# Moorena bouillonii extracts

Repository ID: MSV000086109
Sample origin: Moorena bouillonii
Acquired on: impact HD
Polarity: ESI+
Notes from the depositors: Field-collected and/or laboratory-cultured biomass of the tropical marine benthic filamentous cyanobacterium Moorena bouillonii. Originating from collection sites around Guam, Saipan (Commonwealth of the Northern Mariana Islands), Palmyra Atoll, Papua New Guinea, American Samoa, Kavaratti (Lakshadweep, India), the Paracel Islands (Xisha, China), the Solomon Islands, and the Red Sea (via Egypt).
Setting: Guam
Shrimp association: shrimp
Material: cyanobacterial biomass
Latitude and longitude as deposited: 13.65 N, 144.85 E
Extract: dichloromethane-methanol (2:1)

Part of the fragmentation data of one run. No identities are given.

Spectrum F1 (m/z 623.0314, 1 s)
strong (>30%): 477.9854 540.0040 623.0316
medium (5-30%): 289.9320 331.9441 351.9520 393.9639 413.9708 415.9656 455.9831 457.9783 475.9902 541.0079 558.0153
weak (<5%): 269.9235 287.9352 290.9150 291.9288 353.9468 373.9550 395.9584 478.9839

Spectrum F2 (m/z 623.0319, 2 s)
strong (>30%): 477.9855 540.0042 623.0317
medium (5-30%): 269.9247 289.9321 331.9450 351.9516 393.9641 413.9710 415.9663 455.9827 457.9797 475.9892 541.0058 558.0145
weak (<5%): 125.9656 290.9164 291.9277 333.9395 353.9469 395.9613 478.9815

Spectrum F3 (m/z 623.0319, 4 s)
strong (>30%): 477.9857 540.0044 558.0149 623.0317
medium (5-30%): 289.9316 331.9445 351.9520 393.9640 413.9719 415.9666 455.9829 457.9790 475.9903 541.0078
weak (<5%): 269.9242 287.9355 290.9149 291.9276 333.9388 373.9572 395.9609

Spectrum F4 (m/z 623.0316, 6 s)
strong (>30%): 477.9851 540.0040 558.0146 623.0312
medium (5-30%): 289.9307 331.9447 351.9506 353.9466 393.9635 413.9705 415.9663 455.9827 457.9788 475.9904 541.0076
weak (<5%): 269.9244 290.9163 329.9492 333.9407 373.9559 395.9585 478.9824

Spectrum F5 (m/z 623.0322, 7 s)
strong (>30%): 477.9852 540.0038 558.0150 623.0319
medium (5-30%): 289.9313 331.9447 351.9507 393.9640 413.9711 415.9671 455.9834 457.9792 475.9899 541.0074
weak (<5%): 269.9248 287.9352 290.9176 291.9275 333.9396 353.9484 373.9570 478.9846

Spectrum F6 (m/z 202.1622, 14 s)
strong (>30%): 102.0626
medium (5-30%): 81.0375 84.0508 85.0336 123.0887 172.0766 186.0927 202.1623
weak (<5%): 62.0234 67.0203 88.0439 95.0555 107.0206 119.0199 120.0289 146.0957 184.1512

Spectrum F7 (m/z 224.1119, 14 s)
strong (>30%): 149.0606 151.0525 164.0854
medium (5-30%): 108.0287 117.0307 121.0384 123.0543 132.0559 133.0396 133.0630 134.0367 135.0201 135.0554 136.0275 152.0557 161.0375 165.0890 166.0648
weak (<5%): 103.0253 105.0407 137.0356 150.0631

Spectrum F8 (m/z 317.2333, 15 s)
strong (>30%): 100.0829
medium (5-30%): 101.0861 102.0623 159.0425 216.1060
weak (<5%): 84.0491 85.0562 115.0111 123.0905 176.0721 217.1102

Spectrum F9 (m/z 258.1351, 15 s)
strong (>30%): 213.0735
medium (5-30%): 90.0616 91.0227 108.0521 119.0226 144.0325 152.0394 157.0421 165.0494 166.0559 167.0635 170.0533 177.0504 184.0791 185.0778 195.0632 198.0493 200.1100 201.1206 214.0792 227.1030 229.1198

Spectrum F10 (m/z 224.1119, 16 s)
strong (>30%): 149.0604 151.0525 164.0855
medium (5-30%): 108.0288 117.0298 121.0387 123.0542 132.0560 133.0399 133.0636 134.0368 135.0194 135.0557 136.0268 152.0560 161.0379 165.0885
weak (<5%): 91.0236 105.0415 148.0518 150.0633 193.0680

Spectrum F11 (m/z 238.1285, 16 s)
strong (>30%): 151.0524 178.1025
medium (5-30%): 133.0400 135.0195 136.0263 148.0524 152.0553 161.0377 163.0775
weak (<5%): 105.0410 108.0284 121.0382 134.0454 135.0562 147.0807 164.0811 165.0694 179.1062 193.0671

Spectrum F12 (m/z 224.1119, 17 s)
strong (>30%): 149.0601 151.0525 164.0856
medium (5-30%): 105.0416 108.0283 117.0302 121.0385 123.0539 132.0556 133.0398 133.0636 134.0362 135.0194 135.0558 136.0268 152.0553 161.0375 165.0886 205.0591
weak (<5%): 91.0237 150.0645 193.0656

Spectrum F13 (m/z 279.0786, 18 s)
strong (>30%): 108.0160 124.0609 155.9892 204.0259
medium (5-30%): 92.0191 122.0452 125.0632 186.0135 213.0961 279.0782
weak (<5%): 93.0246 95.0303 105.0411 107.0314 109.0200 110.0324 123.0523 125.0465 156.9922 205.0285 206.0229 214.0995

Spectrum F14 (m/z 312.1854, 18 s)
strong (>30%): 213.0737
medium (5-30%): 100.0828 119.0222 167.0641 185.0767 195.0616 214.0775
weak (<5%): 83.0536 91.0238 107.0207 152.0395 157.0428 157.0796 165.0482 170.0516 171.0587 186.0807 198.0486

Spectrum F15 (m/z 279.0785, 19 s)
strong (>30%): 92.0191 108.0162 124.0608 155.9889 204.0259
medium (5-30%): 122.0450 125.0633 186.0138 213.0964 279.0783
weak (<5%): 65.0040 93.0242 95.0303 107.0320 109.0195 110.0317 123.0521 125.0463 156.9920 205.0281 214.0988

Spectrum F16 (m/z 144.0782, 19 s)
strong (>30%): 113.0321
medium (5-30%): 68.9626 81.0012 85.0333 91.0235 100.0101 114.0361 117.0307 118.0378
weak (<5%): 87.0503 99.0151 116.0233 128.0363

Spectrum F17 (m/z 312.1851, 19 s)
strong (>30%): 213.0739
medium (5-30%): 100.0829 107.0208 167.0642 185.0768 195.0619 206.1367 214.0775
weak (<5%): 83.0537 119.0223 152.0385 157.0427 157.0794 165.0485 170.0518 198.0497 200.1101 312.1874

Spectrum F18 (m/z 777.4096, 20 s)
strong (>30%): 150.0685 178.1027 363.2200 373.2047 387.1845 391.2161 568.3002
medium (5-30%): 151.0720 164.0857 179.1067 210.0956 292.1425 359.1880 364.2232 374.2077 388.1869 392.2192 419.2484 569.3030 582.3170 600.3268 777.4098

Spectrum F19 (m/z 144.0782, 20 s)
strong (>30%): 91.0239 113.0324 117.0305 118.0381
medium (5-30%): 81.0010 85.0342 89.0064 90.0158 92.0276 100.0110 115.0267 116.0234 128.0363
weak (<5%): 65.0036 68.9613 77.0062 87.0487 114.0357 119.0410 129.0410

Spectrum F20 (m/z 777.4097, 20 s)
strong (>30%): 150.0684 164.0855 359.1885 363.2201 387.1841 391.2159 568.3002
medium (5-30%): 151.0718 178.1023 210.0950 292.1424 293.1459 360.1914 364.2239 373.2056 388.1873 392.2194 540.3064 569.3035 570.3082 777.4094
weak (<5%): 405.2319

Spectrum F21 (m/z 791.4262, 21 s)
strong (>30%): 150.0686 164.0853 373.2048 377.2362 405.2318 582.3165
medium (5-30%): 148.0884 165.0884 178.1027 179.0494 210.0955 306.1600 359.1861 374.2071 378.2404 387.1842 388.1880 391.2160 406.2352 419.2493 583.3181 791.4261

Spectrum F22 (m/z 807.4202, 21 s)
strong (>30%): 150.0685 164.0858 178.1027 179.0502 332.1760 377.2364 393.2312 405.2317 421.2278 537.2574 538.2632 807.4197
medium (5-30%): 210.0956 240.1077 306.1590 359.1887 375.1841 387.1850 394.2344 406.2338 422.2303 509.2628

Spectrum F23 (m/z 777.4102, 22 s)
strong (>30%): 150.0684 164.0857 178.1027 292.1434 359.1888 363.2208 391.2163 568.3008
medium (5-30%): 151.0719 179.1059 210.0956 360.1916 364.2238 377.2360 387.1847 392.2196 405.2327 473.2247 474.2279 540.3048 569.3041 777.4088

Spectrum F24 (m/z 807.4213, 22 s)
strong (>30%): 150.0685 178.1027 179.0504 240.1081 332.1768 377.2362 393.2317 405.2319 421.2280 537.2573 538.2630 807.4201
medium (5-30%): 161.0382 204.1205 210.0954 359.1890 360.1748 375.1843 387.1846 394.2343 422.2310 509.2620

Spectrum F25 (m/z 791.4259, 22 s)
strong (>30%): 150.0684 178.1026 359.1884 377.2365 405.2322 582.3165
medium (5-30%): 164.0856 210.0954 306.1595 360.1914 373.2048 374.2078 378.2398 387.1846 388.1879 406.2359 554.3204 583.3193 584.3215 791.4246
weak (<5%): 179.1064 407.2382

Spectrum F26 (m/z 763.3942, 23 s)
strong (>30%): 164.0855 473.2245 474.2271
medium (5-30%): 88.0447 165.0891 176.0503 208.0796 210.0951 236.0762 263.1621 291.1587 340.1451 358.1568 362.1994 406.2276 455.2124 456.2172 475.2318 572.2960 745.3805 763.3937
weak (<5%): 131.0242

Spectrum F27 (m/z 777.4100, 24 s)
strong (>30%): 178.1026
medium (5-30%): 150.0684 179.1059 473.2244 474.2275 777.4101
weak (<5%): 88.0446 164.0857 210.0954 236.0766 277.1786 305.1754 340.1457 358.1573 363.2198 376.2160 391.2169 455.2131 568.3000 759.3996

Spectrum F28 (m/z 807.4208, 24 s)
strong (>30%): 150.0685 178.1027 373.2048 387.1841 391.2531 419.2486 596.3325
medium (5-30%): 179.0502 210.0954 240.1080 332.1768 374.2082 377.2362 392.2557 393.2326 405.2319 420.2520 421.2283 537.2578 538.2645 597.3361 807.4215

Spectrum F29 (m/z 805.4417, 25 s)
strong (>30%): 178.1026 373.2049 391.2527 419.2487 596.3325
medium (5-30%): 150.0684 179.1060 210.0953 320.1758 374.2081 387.1846 388.1880 392.2564 420.2520 597.3356 805.4412
weak (<5%): 151.0716 224.1121 375.2106 421.2540 568.3376 598.3383

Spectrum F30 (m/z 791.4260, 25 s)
strong (>30%): 150.0683 164.0856 178.1026 373.2046 377.2365 405.2323 582.3160
medium (5-30%): 151.0717 179.1059 210.0953 306.1595 307.1629 374.2080 378.2398 387.1846 388.1888 406.2357 473.2245 474.2279 554.3217 583.3195 791.4246

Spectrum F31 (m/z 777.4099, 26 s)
strong (>30%): 148.0890 164.0855 178.1024 192.0828 473.2246 777.4094
medium (5-30%): 88.0450 149.0924 150.0685 179.1061 210.0953 236.0769 277.1782 305.1750 340.1453 358.1574 373.2045 376.2157 389.2365 455.2128 474.2272 566.3200

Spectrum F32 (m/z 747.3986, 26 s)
strong (>30%): 134.0717 247.1667 473.2251
medium (5-30%): 88.0448 98.0307 135.0745 176.0492 208.0791 210.0951 236.0768 275.1628 312.1504 340.1457 346.2038 358.1563 390.2315 455.2142 456.2177 474.2280 475.2280 729.3907 747.3987

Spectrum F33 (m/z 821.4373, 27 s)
strong (>30%): 150.0685 178.1027 179.0502 240.1081 346.1928 391.2527 407.2483 419.2483 435.2438 551.2737 552.2791 821.4359
medium (5-30%): 161.0383 204.1205 347.1963 373.2047 374.1917 387.1846 389.2001 408.2518 436.2474 523.2779

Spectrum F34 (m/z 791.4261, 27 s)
strong (>30%): 178.1026
medium (5-30%): 150.0683 164.0859 179.1060 210.0951 306.1594 373.2046 377.2366 387.1849 405.2325 406.2360 473.2243 474.2270 582.3170 583.3206 791.4249
weak (<5%): 88.0449 148.0891 236.0763 374.2082 378.2398 455.2144

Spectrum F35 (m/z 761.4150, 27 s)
strong (>30%): 148.0891 473.2241
medium (5-30%): 149.0926 261.1837 474.2280 761.4136
weak (<5%): 88.0448 133.0639 208.0796 210.0957 236.0768 289.1798 340.1452 358.1569 360.2208 455.2138 743.4053

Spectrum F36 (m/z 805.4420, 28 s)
strong (>30%): 150.0683 178.1027 373.2048 391.2528 419.2487 596.3322
medium (5-30%): 164.0857 179.1064 210.0951 238.1289 320.1761 374.2081 377.2367 387.1845 388.1871 392.2556 405.2324 420.2521 473.2246 568.3028 597.3354 805.4406

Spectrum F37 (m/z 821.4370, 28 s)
strong (>30%): 150.0685 178.1028 179.0504 240.1080 346.1927 391.2525 407.2484 419.2484 435.2442 551.2747 821.4360
medium (5-30%): 161.0382 179.1060 204.1210 347.1955 373.2041 387.1846 389.2003 408.2509 436.2478 523.2771 552.2789

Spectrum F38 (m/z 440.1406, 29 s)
strong (>30%): 100.0829 182.0075 200.0192
medium (5-30%): 101.0864 107.0574 143.0383 153.9733 171.9857 196.0236 201.0236 214.0365 312.2424 353.0183 371.0285
weak (<5%): 115.0037 135.0562 183.0100 294.2307 312.9849 328.1173 354.0220 437.2085

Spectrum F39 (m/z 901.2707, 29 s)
strong (>30%): 865.2924 866.2971 867.2932 901.2709
medium (5-30%): 100.0828 257.1610 581.0791 583.0780 868.2953
weak (<5%): 178.1026 179.0497 407.2488 419.2496 435.2430 545.2907 582.0828 617.0598 619.0490 821.3076 869.2977 871.3077 899.3459

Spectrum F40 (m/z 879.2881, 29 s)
strong (>30%): 100.0829 843.3109 879.2881
medium (5-30%): 101.0863 214.0365 271.1886 844.3135 845.3094 846.3109
weak (<5%): 86.0653 171.9856 196.0239 200.0202 285.2058 367.0343 385.0465 541.0869 555.1006 577.0625 591.0793 771.2535 825.3020

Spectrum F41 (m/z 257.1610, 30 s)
strong (>30%): 81.0376 95.0557 107.0208
medium (5-30%): 67.0193 69.0355 79.0211 91.0238 105.0425 108.0247 119.0591 141.0459 143.0614 147.0933 154.0537 155.0636 167.0655 181.0443 182.0521 196.1529 197.0777 218.0786 257.1599

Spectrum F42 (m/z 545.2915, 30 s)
strong (>30%): 331.0905 471.2164
medium (5-30%): 185.0227 201.0190 275.0601 332.0945 373.1389 387.1558 401.1714 459.2169 472.2195 473.2226 527.2812 545.2909
weak (<5%): 157.0252 184.0152 259.0649 345.1078 429.2039 528.2847

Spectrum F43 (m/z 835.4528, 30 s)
strong (>30%): 178.1025 179.0502 238.1287 240.1087 257.1605 401.2028 435.2437 835.4519
medium (5-30%): 136.0509 150.0686 161.0379 180.0545 196.0790 239.1324 346.1945 391.2523 402.2043 407.2474 421.2277 436.2481 509.2598 537.2567

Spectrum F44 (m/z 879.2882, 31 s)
strong (>30%): 214.0366 843.3110 844.3137 845.3088 879.2875
medium (5-30%): 86.0651 100.0831 171.9861 196.0246 235.1648 253.1769 271.1890 367.0341 385.0456 555.1019 573.1121 591.0789 593.0762 730.2252 766.2019 771.2540 846.3113

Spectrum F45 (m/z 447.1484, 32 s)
strong (>30%): 100.0829 196.0242 214.0364
medium (5-30%): 101.0864 107.0573 143.0386 153.9731 171.9856 197.0273 215.0393 312.9841 335.1248 367.0342 385.0455
weak (<5%): 115.0037 135.0560 153.0682 171.0367 178.0121 198.0213 326.1199 368.0365

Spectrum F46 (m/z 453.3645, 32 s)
strong (>30%): 308.2478 326.2594 453.3644
medium (5-30%): 100.0830 142.0986 146.0944 200.0198 203.1255 214.0361 280.2513 290.2365 309.2512 327.2626 407.3572 435.3529
weak (<5%): 86.0652 107.0570 171.9855 182.0072 196.0237 408.3590 436.3571

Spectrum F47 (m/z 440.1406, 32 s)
strong (>30%): 86.0650 107.0575 171.9856 196.0243 214.0366 367.0334
medium (5-30%): 100.0833 115.0041 135.0553 140.0835 143.0387 153.9733 158.0949 197.0282 215.0406 216.0311 312.9853 368.0362 385.0461
weak (<5%): 178.0122 189.9977 386.0478

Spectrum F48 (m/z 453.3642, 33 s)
strong (>30%): 100.0830 308.2480 326.2594 453.3640
medium (5-30%): 142.0992 146.0940 171.9858 196.0241 214.0363 280.2512 290.2365 309.2515 327.2625 407.3582 435.3532
weak (<5%): 86.0650 107.0571 109.0730 156.1167 200.0197 203.1252 436.3554

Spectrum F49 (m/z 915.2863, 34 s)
strong (>30%): 100.0830 879.3088 915.2861
medium (5-30%): 595.0939 597.0917 880.3125 881.3076 882.3096 885.3226
weak (<5%): 577.0649 596.0970 631.0704 632.0756 633.0679 835.3199 861.2914 883.3101

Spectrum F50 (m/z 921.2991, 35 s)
strong (>30%): 100.0829 885.3215 921.2986
medium (5-30%): 101.0862 863.3118 886.3248 887.3212 888.3228 917.2833 918.2856 919.2842
weak (<5%): 85.0568 577.0618 597.0981 864.3140 865.3120 880.3118 881.3069 882.3101 889.3210

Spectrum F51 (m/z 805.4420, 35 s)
strong (>30%): 178.1025 501.2567
medium (5-30%): 179.1061 326.1294 502.2595 805.4423
weak (<5%): 88.0447 164.0853 194.0628 222.0599 238.1288 277.1782 305.1751 376.2163 386.1901 483.2461 503.2633 787.4301

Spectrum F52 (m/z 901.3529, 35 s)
strong (>30%): 100.0829 901.3530
medium (5-30%): 101.0864 898.3031
weak (<5%): 85.0575 196.0244 214.0364 327.2183 557.1168 829.2954 859.3333 860.3306 861.3308 865.3775 897.3017 899.3273

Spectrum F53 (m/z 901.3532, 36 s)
strong (>30%): 100.0828 901.3525
medium (5-30%): 101.0863
weak (<5%): 196.0243 214.0362 557.1156 829.2955 860.3336 865.3766 866.3795 898.3020 899.3312

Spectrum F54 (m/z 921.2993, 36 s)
strong (>30%): 100.0829 885.3223 921.2992
medium (5-30%): 101.0863 863.3120 864.3164 865.3127 886.3250 887.3204 888.3221 918.2866 919.2844
weak (<5%): 85.0572 214.0359 577.0618 597.1070 827.3372 866.3160 881.3076 882.3102 917.2845

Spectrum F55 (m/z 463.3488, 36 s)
strong (>30%): 336.2443 463.3489
medium (5-30%): 100.0829 262.1668 337.2473 350.2616
weak (<5%): 107.0574 136.0513 146.0945 171.9855 182.0073 196.0246 200.0193 203.1246 214.0363 234.1699 306.1572 338.2505 349.2770 351.2632 432.1403 433.2620

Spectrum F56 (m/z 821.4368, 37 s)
strong (>30%): 178.1025
medium (5-30%): 161.0382 179.1058 222.0960 326.1294 483.2466 501.2563 502.2601 760.3822 761.3862 821.4362
weak (<5%): 88.0447 194.0627 194.0991 222.0598 260.1144 321.1717 386.1905 484.2477 643.3033 742.3730 819.4567

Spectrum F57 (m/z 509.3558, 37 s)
strong (>30%): 382.2519 509.3557
medium (5-30%): 100.0830 113.0323 144.0783 146.0943 383.2552 477.3285
weak (<5%): 114.0358 126.0655 145.0808 147.0950 175.1281 203.1252 252.1820 366.2561 379.2887 384.2574 397.2995 459.3170 478.3310 491.3437

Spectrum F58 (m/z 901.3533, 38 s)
strong (>30%): 100.0829 901.3521
medium (5-30%): 101.0864
weak (<5%): 85.0570 214.0365 557.1136 829.2903 865.3768 866.3806 898.3046 899.3367

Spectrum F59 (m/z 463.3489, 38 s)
strong (>30%): 86.0651 171.9855 196.0242 214.0362 336.2444 463.3491
medium (5-30%): 100.0829 107.0573 140.0829 153.9728 178.0120 197.0269 215.0393 262.1676 312.9842 337.2472 350.2607 367.0338 385.0448
weak (<5%): 143.0388 216.0337 368.0374

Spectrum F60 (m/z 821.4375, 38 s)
strong (>30%): 178.1026
medium (5-30%): 179.1059 326.1290 483.2453 501.2566 502.2603 819.4581 821.4375
weak (<5%): 88.0444 161.0383 194.0625 222.0597 222.0964 291.1944 319.1913 386.1898 390.2311 760.3842 761.3856

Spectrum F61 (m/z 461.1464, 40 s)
strong (>30%): 86.0651 107.0573 171.9856 196.0242 214.0363 367.0338
medium (5-30%): 100.0828 140.0831 143.0386 153.9731 197.0275 215.0397 312.9835 336.1688 336.2448 349.1241 368.0369 385.0453
weak (<5%): 115.0036 244.0968 349.0225 369.0330

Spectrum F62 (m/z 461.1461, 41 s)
strong (>30%): 196.0240 214.0363 336.1693
medium (5-30%): 86.0650 107.0574 171.9859 215.0394 318.1579 337.1713 367.0336 385.0463
weak (<5%): 100.0832 140.0830 143.0384 153.9733 197.0268 216.0336 244.0971 312.9848 336.2441 368.0378 369.0327

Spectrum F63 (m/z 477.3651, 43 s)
strong (>30%): 350.2609 477.3653
medium (5-30%): 351.2642
weak (<5%): 100.0829 136.0516 146.0943 203.1256 234.1704 262.1671 352.2672 363.2927 433.3744
